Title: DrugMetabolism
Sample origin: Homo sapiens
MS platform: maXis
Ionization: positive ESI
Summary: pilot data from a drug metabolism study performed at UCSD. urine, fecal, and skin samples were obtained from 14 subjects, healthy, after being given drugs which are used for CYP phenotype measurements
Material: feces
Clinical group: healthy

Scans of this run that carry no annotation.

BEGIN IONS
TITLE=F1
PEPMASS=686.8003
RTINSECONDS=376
101.0997 10
117.0856 8
157.1196 20
166.1246 10
167.1347 15
175.1320 12
185.1281 8
186.1244 11
195.1022 8
213.1529 9
215.1409 22
228.8170 12
233.1564 8
261.1328 9
325.2385 13
351.7288 13
377.0277 7
393.3483 10
414.3135 12
430.2939 9
438.2846 9
449.8281 11
649.2309 8
651.5556 8
671.5207 8
683.5395 15
685.1495 11
686.7996 100
END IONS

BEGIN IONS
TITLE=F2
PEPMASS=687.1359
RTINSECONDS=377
139.1496 5
154.0815 9
173.0865 6
174.0705 8
175.1309 9
195.1438 9
204.0917 13
213.1161 10
215.1744 6
221.1734 7
253.0101 5
291.2108 13
295.0051 5
305.8687 9
337.1023 8
349.2535 9
357.2058 8
378.2299 8
409.7629 8
411.3679 5
441.3844 6
515.0981 6
535.4219 8
606.4185 6
631.3347 7
681.4440 6
685.4451 51
687.1344 100
END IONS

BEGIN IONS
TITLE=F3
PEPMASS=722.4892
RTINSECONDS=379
108.0858 7
117.0868 17
137.1072 5
166.1200 5
175.1288 21
215.1906 3
233.1855 3
327.0797 6
381.1926 4
383.1403 6
405.8000 4
407.2911 5
425.3272 5
439.2030 5
495.2662 29
496.2669 11
551.2736 4
551.3285 21
552.3360 6
607.3915 42
608.3932 13
609.3936 6
663.4543 100
664.4581 52
665.4466 7
685.4374 29
686.4393 5
722.4969 4
END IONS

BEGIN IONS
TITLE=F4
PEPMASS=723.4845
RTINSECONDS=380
108.0828 5
117.0853 3
137.1082 3
159.1153 2
175.1314 6
225.1730 3
233.1693 3
383.1426 10
439.2044 14
440.2046 5
495.2659 17
496.2708 6
497.2780 2
551.3282 35
552.3341 9
553.3306 4
607.3909 43
608.3987 22
609.3987 8
611.9323 2
663.4559 100
663.6161 2
664.4611 42
664.5331 5
665.4595 12
674.9076 2
685.4363 44
686.4344 22
END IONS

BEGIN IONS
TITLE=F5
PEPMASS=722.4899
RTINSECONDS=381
117.0893 9
175.1340 5
233.1759 2
253.1159 2
327.0802 4
383.1398 3
439.2051 5
495.2694 17
496.2640 8
551.3314 27
552.3291 10
553.3354 6
607.3895 42
608.3945 10
609.4018 9
663.3542 2
663.4520 100
664.4587 55
665.4650 12
685.4302 23
686.4434 7
END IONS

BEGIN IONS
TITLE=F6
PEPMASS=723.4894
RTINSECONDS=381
175.1314 4
327.0771 3
439.2029 6
495.2650 12
496.2673 4
551.3259 13
552.3328 6
607.3911 23
608.3965 12
609.3964 2
663.4543 100
664.4590 46
665.4598 12
666.4615 2
685.4366 26
686.4336 7
END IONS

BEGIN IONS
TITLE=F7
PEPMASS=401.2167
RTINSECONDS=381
135.9649 7
149.9861 7
163.0738 10
186.0027 10
207.0521 10
273.0805 10
275.9767 8
278.0853 12
280.0770 12
298.9749 7
325.1375 9
333.8159 9
344.6624 14
348.3461 11
352.6807 100
353.1787 50
353.6743 17
354.1844 19
354.6859 8
360.1915 7
361.1800 8
361.6947 11
378.0003 16
381.7008 8
388.0402 8
390.7200 7
399.3128 13
401.2136 10
END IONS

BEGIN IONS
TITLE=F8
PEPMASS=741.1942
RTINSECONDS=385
147.0627 14
149.0419 16
167.0520 11
204.1584 9
225.0400 20
239.0947 52
281.0508 33
299.0623 100
300.0662 46
301.0591 13
327.9662 7
341.0186 16
355.0704 43
356.0738 22
357.0674 11
359.0280 38
360.0240 9
361.0286 15
373.0789 7
415.0370 18
416.0343 9
429.0905 45
430.0959 18
431.0858 11
446.1341 9
503.1089 91
504.1081 39
505.0910 13
END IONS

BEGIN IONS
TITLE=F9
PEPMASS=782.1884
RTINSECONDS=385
87.0393 7
125.0836 11
149.0428 8
197.0694 9
223.0796 8
286.9963 7
349.2592 9
355.0401 7
355.0743 10
357.0685 19
360.0307 8
361.0180 9
366.1536 8
371.1093 16
372.1067 12
373.0746 7
373.1091 16
431.0887 13
446.1159 8
447.1345 7
457.0751 8
505.0930 11
506.1468 7
521.1412 14
551.3354 9
659.4799 13
663.4590 26
782.1912 100
END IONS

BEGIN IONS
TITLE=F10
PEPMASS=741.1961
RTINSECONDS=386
149.0412 7
167.0534 14
221.0841 21
225.0426 6
239.0924 29
240.0980 8
281.0485 22
285.0096 7
299.0628 100
300.0633 27
301.0602 17
341.0175 9
343.0093 6
355.0694 27
356.0705 14
359.0296 17
360.0320 13
361.0276 7
415.0408 24
417.0404 6
429.0909 43
430.0891 24
431.0908 11
503.1044 62
504.1093 30
505.1055 14
506.0958 6
687.1445 7
END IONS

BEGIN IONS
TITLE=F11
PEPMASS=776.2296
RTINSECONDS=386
111.0627 20
223.0643 43
225.0589 16
269.0017 16
281.0510 35
285.0096 13
299.0617 56
301.0567 18
302.0593 12
342.0147 16
355.0691 90
356.0684 13
357.0653 19
358.0638 11
359.0266 15
360.0272 15
361.0338 14
371.1021 100
372.0976 30
373.1002 35
429.0920 39
430.0873 34
445.1185 54
446.1276 23
447.1100 14
503.1127 32
519.1351 12
776.2263 13
END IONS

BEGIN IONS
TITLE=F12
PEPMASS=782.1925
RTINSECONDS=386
124.0832 11
168.0570 8
209.0181 10
224.0478 8
227.0373 10
230.0681 9
266.9972 11
281.0466 9
297.2407 9
300.0590 12
355.0782 16
357.0658 38
371.0998 18
372.0983 16
373.0962 12
431.0971 21
448.1236 13
454.7933 9
481.7198 10
504.1225 11
559.0903 11
607.3934 15
608.4655 9
633.1132 9
663.4531 24
680.4597 9
700.4614 10
782.1853 100
END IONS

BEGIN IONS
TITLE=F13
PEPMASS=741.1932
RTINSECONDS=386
108.0835 9
167.0540 9
221.0766 11
233.1687 8
239.0909 21
281.0488 14
282.0491 11
295.1033 8
299.0635 100
300.0602 35
301.0657 17
313.1138 7
337.0940 8
355.0750 20
356.0695 7
359.0277 35
415.0430 16
416.0472 15
429.0894 32
430.0883 20
433.2935 12
434.3025 13
503.1035 50
504.1047 24
505.1029 18
685.4440 12
687.4683 8
739.5583 8
END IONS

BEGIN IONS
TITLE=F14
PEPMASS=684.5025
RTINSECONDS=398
75.0486 10
87.0386 27
99.0753 26
102.0995 9
108.0805 30
114.9199 11
115.0729 14
117.0883 100
137.1048 33
157.1219 46
166.1270 27
175.1293 59
176.1394 11
215.1328 10
224.1705 12
233.1771 22
262.1898 8
309.2314 16
337.1026 9
344.9150 14
365.1493 10
366.1420 12
367.2716 9
407.2916 16
541.3983 11
599.9605 10
607.1080 9
635.0145 9
END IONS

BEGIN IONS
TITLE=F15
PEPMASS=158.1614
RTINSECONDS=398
102.0879 76
116.9641 28
117.9578 34
130.9322 30
133.9762 42
135.9719 100
148.9578 31
END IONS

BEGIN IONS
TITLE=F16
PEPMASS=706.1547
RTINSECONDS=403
108.0758 22
117.0864 15
153.9754 8
166.1278 11
175.1326 10
190.8878 8
195.1505 10
204.1481 26
247.8254 8
267.1728 11
290.1414 11
357.7025 9
365.1335 39
366.1363 22
422.9977 9
427.3716 9
444.7849 8
452.1476 8
465.3966 9
467.3092 12
475.3070 9
496.3354 17
500.0128 11
579.9893 10
620.9619 8
644.6070 9
669.9491 9
706.1461 100
END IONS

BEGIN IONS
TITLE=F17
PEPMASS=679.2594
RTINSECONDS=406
87.0374 5
108.0807 6
117.0849 9
126.0590 5
137.1043 4
157.1210 4
166.1272 4
175.1269 19
187.1320 6
195.8074 8
199.0203 6
233.1170 6
233.1779 5
253.1974 8
337.1084 27
338.1110 11
365.1347 100
366.1375 22
366.2269 4
397.0337 5
405.2833 5
407.3123 4
425.3116 5
454.6656 4
639.0806 4
640.1621 5
644.6879 5
677.5071 25
END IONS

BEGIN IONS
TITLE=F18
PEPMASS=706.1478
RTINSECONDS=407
81.0283 9
87.0406 10
99.0780 8
101.0897 17
115.0710 8
117.0876 25
137.1021 8
157.1170 10
165.0876 10
175.1352 9
199.1075 10
203.0895 8
213.7821 9
227.1977 14
233.1761 23
286.8579 9
291.1478 10
349.2589 10
357.7018 9
365.1385 40
385.2058 10
467.3109 9
484.3447 9
613.4341 9
634.4695 9
669.2505 9
679.4568 13
706.1514 100
END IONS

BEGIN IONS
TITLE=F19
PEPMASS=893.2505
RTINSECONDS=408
207.0344 11
223.0632 45
239.0936 25
281.0514 14
299.0660 45
329.2972 9
341.0123 24
343.0123 12
355.0696 100
356.0741 34
359.0318 28
371.0949 80
372.0997 40
373.0990 11
415.0328 17
429.0968 30
430.0893 17
431.0870 14
445.1205 30
445.2982 10
446.1168 11
463.2392 9
504.1025 12
505.1001 15
560.8096 11
579.0728 10
721.3520 10
815.2260 14
END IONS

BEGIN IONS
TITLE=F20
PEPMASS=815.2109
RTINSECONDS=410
147.0622 5
149.0471 20
150.0406 5
239.0702 8
239.0951 20
240.0942 10
241.0919 5
281.0520 17
282.0655 6
285.0117 10
299.0607 53
355.0713 100
356.0685 39
357.0623 32
358.0712 4
359.0305 6
369.1259 5
373.0770 12
415.0323 12
416.0468 5
429.0930 8
430.0888 9
432.0973 6
489.0503 6
503.1195 14
504.1030 7
505.1028 9
577.1281 5
END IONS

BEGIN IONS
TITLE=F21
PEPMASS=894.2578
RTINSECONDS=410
223.0607 13
224.0644 11
239.0963 15
281.0493 12
285.0079 12
297.0846 10
299.0616 29
300.0609 12
355.0706 100
356.0728 33
357.0663 22
359.0262 29
371.1032 48
372.0997 29
373.1003 15
376.0732 9
415.0385 10
429.0893 37
430.0859 16
431.1014 12
445.1219 21
446.1325 17
447.1196 13
504.1030 11
520.1509 13
577.1321 16
579.1137 11
815.2330 11
END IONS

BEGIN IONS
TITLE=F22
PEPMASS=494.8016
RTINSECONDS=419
179.0903 8
260.7749 8
301.8124 12
307.1496 7
318.7845 15
336.8009 17
337.8011 10
361.8019 9
363.7853 12
381.8018 81
391.3481 7
406.7917 16
408.7906 29
415.7400 7
417.8148 10
426.7974 50
428.7950 8
451.7786 8
453.7828 7
471.7933 18
472.8021 9
487.8118 14
489.8076 100
490.2812 8
490.7957 16
490.8400 12
491.8230 10
492.8200 7
END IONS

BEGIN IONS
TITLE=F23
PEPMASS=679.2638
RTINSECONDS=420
115.9529 3
121.0969 4
129.9863 5
137.1060 3
217.0135 3
251.0085 4
255.2516 4
267.1759 4
288.8890 4
289.0354 3
290.8250 3
315.0555 3
337.1006 19
338.1045 4
364.9330 3
365.1356 100
366.1371 18
367.1420 4
367.1752 5
406.2440 4
419.8621 3
513.2838 4
525.3459 3
650.0071 3
655.8779 3
656.3951 3
660.5224 3
663.4461 4
END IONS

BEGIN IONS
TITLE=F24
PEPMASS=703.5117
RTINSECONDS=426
99.0767 25
108.0840 31
115.0700 9
117.0867 28
117.9610 9
137.1020 26
166.1250 12
173.1241 10
175.1318 59
195.1534 20
203.1331 9
204.1579 17
233.1703 23
284.2647 9
291.2103 22
291.7128 11
308.9303 12
362.1491 10
365.1376 100
365.1799 9
366.1525 10
391.3097 10
425.3088 11
444.2565 11
479.2516 9
483.3550 18
487.4272 9
701.1100 13
END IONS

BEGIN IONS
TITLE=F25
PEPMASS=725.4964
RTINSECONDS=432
81.0255 13
175.1318 22
205.9477 14
223.0429 13
233.1735 16
277.8349 13
320.7323 16
349.6957 14
386.7422 19
402.9372 15
407.2920 14
444.2683 18
465.3491 14
495.2740 38
515.3583 14
524.8595 17
607.3877 24
649.4139 14
663.4534 91
664.4546 33
664.9413 16
665.4731 14
685.3959 13
685.4261 17
686.4446 14
718.1606 17
718.8368 21
725.5012 100
END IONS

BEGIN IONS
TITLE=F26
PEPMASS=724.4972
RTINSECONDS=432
83.0818 30
108.0827 73
119.9536 26
195.1510 43
207.7846 28
215.1517 38
232.1055 35
267.1723 35
291.1697 31
302.7079 36
327.2545 41
342.2273 29
367.1458 31
467.3038 30
473.2883 38
495.2681 57
597.0352 30
607.3944 34
608.4084 33
632.4432 31
661.2231 27
663.4488 100
664.4698 29
665.4568 40
681.2374 34
685.4297 56
686.4362 47
722.9742 31
END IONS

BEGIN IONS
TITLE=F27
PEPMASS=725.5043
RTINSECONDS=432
81.0271 10
99.0732 14
115.0735 11
117.0914 27
137.1054 11
161.8547 11
175.1321 25
186.1182 10
251.8141 12
267.1843 19
377.2164 10
388.2216 11
409.7940 20
423.9545 11
495.2805 14
545.3559 11
551.3318 21
552.3339 18
607.3967 22
608.4142 13
663.4536 46
664.4615 36
676.6887 11
679.4722 14
686.4321 10
718.7776 10
719.9791 12
725.4990 100
END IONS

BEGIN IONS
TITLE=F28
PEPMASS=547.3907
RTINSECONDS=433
95.0071 10
116.9670 8
117.9557 7
124.0891 10
149.0657 8
158.9801 7
192.2044 8
193.0111 31
206.9962 7
221.0138 9
238.9817 6
266.8805 8
269.1276 7
287.0194 7
294.0427 7
297.0644 8
305.1385 100
306.1432 27
307.1464 7
323.1486 21
324.1540 11
336.8287 7
402.2151 7
467.4481 9
504.3648 8
537.9185 8
545.3569 11
545.4702 13
END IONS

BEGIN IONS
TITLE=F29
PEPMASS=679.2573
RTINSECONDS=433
85.0252 4
164.0904 3
173.0068 4
207.0309 5
223.0586 3
313.8292 5
337.1052 59
365.1347 100
365.7158 4
366.1365 29
367.0970 3
367.1391 6
372.8592 3
401.8704 4
436.0833 4
439.1921 4
466.0022 4
479.0376 5
503.0978 3
512.9459 4
516.0185 3
606.6783 4
608.6807 3
613.0110 4
630.2816 4
631.0107 3
653.9075 4
657.5590 5
END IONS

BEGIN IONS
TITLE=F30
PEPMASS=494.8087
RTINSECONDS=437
179.0812 8
215.7874 8
255.9871 8
276.7903 8
306.8194 8
312.8047 9
316.7966 22
318.7820 13
319.7958 12
325.8076 11
336.8053 22
363.7900 28
379.7985 14
381.8006 41
408.7924 15
416.8001 11
424.7970 32
426.8013 37
427.8004 10
453.7853 10
469.8000 10
469.8578 9
470.0028 10
471.7924 22
489.8018 100
490.8035 9
490.8336 9
491.8203 10
END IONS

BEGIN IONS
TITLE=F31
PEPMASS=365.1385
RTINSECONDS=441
83.0021 5
146.9852 6
149.0180 5
172.0614 6
200.9823 4
222.9851 4
239.0079 3
240.9645 4
241.0743 5
242.9364 4
243.1005 7
280.8746 4
285.7901 4
297.1735 4
301.1066 5
327.0269 6
348.2954 4
358.9438 4
363.2510 4
363.3362 7
365.1381 100
END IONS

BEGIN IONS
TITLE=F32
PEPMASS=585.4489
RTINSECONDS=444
87.0413 8
190.8911 8
213.0130 11
224.9864 13
260.0451 11
290.9266 9
296.2958 11
313.2338 11
334.9592 8
355.0727 12
357.0894 9
357.7080 17
374.9562 8
429.8439 10
438.8524 9
471.7610 11
479.3415 8
490.7271 8
501.2476 8
507.8113 10
530.3964 9
558.0003 11
560.2343 9
564.4181 16
582.5936 8
585.4536 100
END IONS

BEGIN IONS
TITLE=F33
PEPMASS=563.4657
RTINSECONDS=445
95.0747 3
125.0231 3
153.0513 5
163.0374 5
181.0459 12
191.1080 3
209.1159 31
210.1159 3
219.0927 3
237.1129 34
238.1046 5
266.1810 3
281.2968 24
282.2794 100
283.2849 10
293.1732 20
299.2749 5
299.3072 37
309.3291 13
310.3101 96
311.3146 20
312.3126 4
327.3384 13
393.0575 4
488.8730 4
507.3942 12
560.5110 5
563.4697 22
END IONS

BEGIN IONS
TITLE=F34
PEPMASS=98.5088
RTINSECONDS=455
77.9920 11
79.0001 22
86.0099 17
87.0003 100
90.9442 22
96.0104 25
97.0086 28
END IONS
